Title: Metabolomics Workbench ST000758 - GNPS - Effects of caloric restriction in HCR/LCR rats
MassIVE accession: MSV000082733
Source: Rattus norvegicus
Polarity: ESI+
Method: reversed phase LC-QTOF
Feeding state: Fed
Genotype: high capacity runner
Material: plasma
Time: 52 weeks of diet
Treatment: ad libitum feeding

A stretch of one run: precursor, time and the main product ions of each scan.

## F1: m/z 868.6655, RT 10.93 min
Product m/z,Abundance
580.5352,1000
581.5374,956
579.5323,501
866.0289,32

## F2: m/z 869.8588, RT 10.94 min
Product m/z,Abundance
581.5395,1000
582.5422,804
580.5363,579
579.5321,133

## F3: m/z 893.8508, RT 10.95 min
Product m/z,Abundance
594.5508,1000
592.5331,794
606.5507,665
620.5665,600
593.5479,469
578.5180,424
591.5304,400
605.5453,258
619.5603,251
577.5156,217
580.5342,120
566.5188,93
564.5031,70
565.5161,66
634.5848,64
608.5656,59
579.5363,52
622.5816,48

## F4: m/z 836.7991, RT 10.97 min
Product m/z,Abundance
563.5351,1000
836.7979,649
537.5201,566
819.7764,177
577.5167,160
565.5540,61
551.4984,50
591.5679,39
535.5092,31

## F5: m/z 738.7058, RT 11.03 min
Product m/z,Abundance
738.6992,1000
369.3531,241
88.1128,137
703.5688,113
465.3584,95
721.5639,75
317.2054,36
370.3612,31
658.5193,31
579.5128,29
370.3380,28
395.1596,24
703.5102,21
703.7461,21
577.5157,19
88.0759,19
439.3812,14
253.1176,13

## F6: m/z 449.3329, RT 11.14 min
Product m/z,Abundance
449.3336,1000
59.0627,922
102.1283,63
102.1362,54

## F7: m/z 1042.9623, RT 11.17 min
Product m/z,Abundance
1042.9702,1000
102.1287,115
1007.9481,41
369.3394,38
727.5760,35
88.1124,35
1007.7173,31

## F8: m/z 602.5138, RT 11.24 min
Product m/z,Abundance
602.5178,1000
88.1132,491

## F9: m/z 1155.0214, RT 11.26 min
Product m/z,Abundance
1155.0156,1000
855.7363,194
601.5150,124
857.7577,124
1089.7943,89
881.7532,88
987.7570,58
1137.8800,56
853.7159,52
575.5045,51
1119.8496,50
573.4851,48
599.5008,45
1137.8226,42
1137.9529,37
577.5161,36
1077.7539,36
369.3477,31

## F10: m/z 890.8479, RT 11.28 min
Product m/z,Abundance
890.8464,1000
593.5831,912
617.5804,741
591.5664,318
589.5524,195
575.5009,151
873.8212,122
603.5281,104
619.6014,51
605.5508,43

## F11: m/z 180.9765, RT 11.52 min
Product m/z,Abundance
121.1240,1000
98.9759,763
61.0676,593
162.9724,511
121.0492,330
123.0410,277
107.0835,259
98.9862,249
139.9741,237
163.1166,192
153.0686,186
122.9792,185
103.9586,170
91.0522,143
163.9712,128
63.9318,120
139.9996,118
93.0733,96

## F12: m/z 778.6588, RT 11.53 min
Product m/z,Abundance
743.6182,1000
778.6529,901
761.6309,354
237.0406,119
221.0465,115
479.3011,112
473.3205,100
725.5877,62
491.3464,59
116.1441,56
731.5664,44
489.3183,43
491.3286,36
743.7490,35
